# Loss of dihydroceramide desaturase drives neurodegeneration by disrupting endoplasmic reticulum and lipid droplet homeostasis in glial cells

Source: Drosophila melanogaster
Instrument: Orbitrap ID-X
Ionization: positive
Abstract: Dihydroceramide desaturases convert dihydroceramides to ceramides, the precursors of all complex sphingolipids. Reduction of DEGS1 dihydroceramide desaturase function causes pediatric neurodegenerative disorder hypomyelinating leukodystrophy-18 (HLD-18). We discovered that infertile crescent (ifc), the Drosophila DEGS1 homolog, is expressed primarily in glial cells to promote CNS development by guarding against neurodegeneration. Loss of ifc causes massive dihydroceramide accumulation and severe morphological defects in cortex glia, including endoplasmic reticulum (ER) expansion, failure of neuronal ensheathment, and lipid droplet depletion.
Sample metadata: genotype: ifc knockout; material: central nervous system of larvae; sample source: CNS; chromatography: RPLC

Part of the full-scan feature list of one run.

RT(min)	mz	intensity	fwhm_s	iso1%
14.05	531.408	1.1e5	1	30
14.05	576.465	7.8e4	1	-
14.05	618.513	5.6e4	2	-
14.05	750.558	4.8e4	2	-
14.06	379.014	5.1e4	3	-
14.06	612.483	1.7e5	6	39
14.08	1104.447	8.9e4	6	-
14.08	1057.424	5.0e4	6	54
14.08	836.611	4.5e4	5	71
14.09	1126.428	8.5e4	7	57
14.09	860.573	5.1e4	6	-
14.09	742.537	4.8e4	17	-
14.09	840.501	4.7e4	5	91
14.09	731.571	1.8e5	6	-
14.09	810.478	7.7e4	6	50
14.09	889.513	4.8e4	4	-
14.09	1142.395	4.5e4	9	51
14.10	789.594	2.9e5	7	29
14.10	817.643	2.7e5	6	-
14.10	831.658	1.9e5	8	55
14.10	814.490	1.4e5	7	51
14.10	741.528	1.1e5	4	69
14.10	1463.077	9.0e4	5	-
14.10	966.431	8.9e4	7	55
14.10	930.490	8.3e4	7	-
14.10	848.484	4.8e4	6	84
14.10	1471.560	4.7e4	1	-
14.10	1482.050	4.4e4	4	102
14.11	950.465	2.9e5	7	49
14.11	753.021	1.3e5	5	-
14.11	944.450	1.0e5	6	-
14.11	831.480	6.9e4	4	-
14.11	731.590	6.7e4	9	-
14.11	749.511	5.5e4	5	128
14.11	820.507	1.9e5	7	-
14.11	851.492	8.1e4	6	82
14.11	862.483	6.3e4	5	102
14.11	1117.284	5.2e4	5	126
14.11	969.439	4.4e4	5	-
14.12	837.497	2.8e5	7	49
14.12	1462.074	2.8e5	5	-
14.12	929.487	2.8e5	7	-
14.12	768.494	1.9e5	6	50
14.12	818.646	1.4e5	6	33
14.12	907.505	7.4e4	5	36
14.12	1106.293	5.1e4	5	109
14.12	876.531	4.4e4	32	58
14.13	972.447	1.4e5	8	56
14.13	1148.410	7.2e4	7	-
14.13	859.475	5.2e4	6	75
14.13	945.452	5.2e4	6	-
14.13	821.510	8.6e4	6	-
14.13	882.477	5.7e4	6	68
14.14	906.502	1.5e5	6	-
14.14	537.379	4.4e4	5	-
14.14	730.608	5.8e4	8	-
14.15	756.478	1.4e5	6	42
14.16	662.486	8.3e4	3	-
14.16	804.489	5.3e4	13	-
14.16	924.646	4.5e4	33	-
14.16	462.967	6.4e4	2	-
14.16	779.554	6.3e4	7	71
14.17	555.445	2.4e5	6	-
14.17	688.491	5.5e4	5	47
14.18	881.594	3.6e5	13	30
14.18	661.482	2.6e5	6	-
14.18	676.518	2.5e5	5	43
14.18	376.313	6.3e4	6	-
14.18	941.467	5.2e4	8	-
14.18	647.467	2.4e5	5	-
14.18	1033.478	1.5e5	13	53
14.18	880.500	1.2e5	13	-
14.18	922.638	9.8e4	7	-
14.18	1056.464	6.0e4	7	-
14.19	873.482	1.1e5	12	-
14.19	1077.442	7.2e4	12	-
14.19	556.447	4.7e4	4	-
14.19	1071.427	4.5e4	11	-
14.19	641.385	4.4e4	7	-
14.20	1055.460	1.3e5	12	-
14.20	855.569	1.2e5	13	-
14.20	936.653	8.8e4	6	-
14.20	1011.497	5.0e4	6	56
14.21	837.539	1.7e5	12	-
14.21	1078.446	4.3e4	5	-
14.23	632.492	5.8e4	5	42
14.24	1392.006	5.7e4	5	82
14.24	803.243	3.3e5	5	59
14.25	882.403	6.6e4	6	-
14.26	817.259	8.6e4	6	54
14.26	612.164	6.5e4	6	-
14.27	521.457	1.5e5	6	36
14.27	706.439	1.3e5	6	34
14.27	749.580	7.3e4	6	51
14.27	763.596	5.8e4	7	-
14.28	808.570	5.3e4	8	-
14.28	964.474	4.4e4	11	-
14.29	860.421	1.1e5	6	48
14.29	838.439	7.3e4	7	60
14.29	636.450	5.6e4	6	47
